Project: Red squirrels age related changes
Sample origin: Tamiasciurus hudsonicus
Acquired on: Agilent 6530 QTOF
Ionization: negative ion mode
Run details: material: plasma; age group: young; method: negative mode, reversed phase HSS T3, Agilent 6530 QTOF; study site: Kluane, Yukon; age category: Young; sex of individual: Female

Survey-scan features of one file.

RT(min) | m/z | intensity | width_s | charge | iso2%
0.66 | 274.953 | 2.6e3 | 3 | - | -
0.66 | 245.981 | 2.3e3 | 3 | - | -
0.66 | 126.906 | 1.6e3 | 3 | - | -
0.66 | 113.024 | 1.5e3 | 3 | - | -
0.67 | 189.088 | 7.5e3 | 3 | - | -
0.67 | 89.025 | 5.5e3 | 4 | - | -
0.67 | 152.987 | 4.5e3 | 3 | - | -
0.67 | 161.045 | 3.8e3 | 4 | - | -
0.67 | 161.008 | 3.6e3 | 3 | - | -
0.67 | 88.041 | 3.4e3 | 3 | - | -
0.67 | 308.097 | 3.2e3 | 5 | - | -
0.67 | 354.046 | 2.9e3 | 3 | - | -
0.67 | 164.836 | 2.8e3 | 6 | - | -
0.67 | 114.052 | 1.9e3 | 3 | - | -
0.67 | 75.010 | 1.8e3 | 3 | - | -
0.67 | 554.965 | 1.6e3 | 4 | - | -
0.67 | 103.005 | 1.6e3 | 6 | - | -
0.67 | 117.020 | 1.4e3 | 3 | - | -
0.68 | 115.005 | 7.9e3 | 3 | - | -
0.68 | 226.971 | 7.6e3 | 2 | - | -
0.68 | 178.057 | 6.5e3 | 3 | - | -
0.68 | 296.086 | 6.4e3 | 3 | - | -
0.68 | 493.004 | 6.3e3 | 3 | 1 | 103
0.68 | 425.082 | 5.5e3 | 3 | 1 | -
0.68 | 288.038 | 5.4e3 | 3 | - | -
0.68 | 539.139 | 5.3e3 | 3 | - | -
0.68 | 403.955 | 5.2e3 | 3 | 1 | -
0.68 | 358.118 | 5.0e3 | 3 | - | -
0.68 | 401.960 | 4.6e3 | 4 | 1 | -
0.68 | 982.988 | 4.5e3 | 8 | - | -
0.68 | 214.063 | 4.5e3 | 4 | - | -
0.68 | 269.056 | 4.2e3 | 3 | - | -
0.68 | 477.146 | 4.1e3 | 3 | - | -
0.68 | 169.011 | 4.0e3 | 3 | - | -
0.68 | 552.959 | 3.9e3 | 3 | - | -
0.68 | 320.084 | 3.9e3 | 3 | - | -
0.68 | 420.129 | 3.6e3 | 3 | - | -
0.68 | 447.065 | 3.2e3 | 3 | - | -
0.68 | 180.064 | 3.2e3 | 4 | - | -
0.68 | 159.077 | 3.1e3 | 3 | - | -
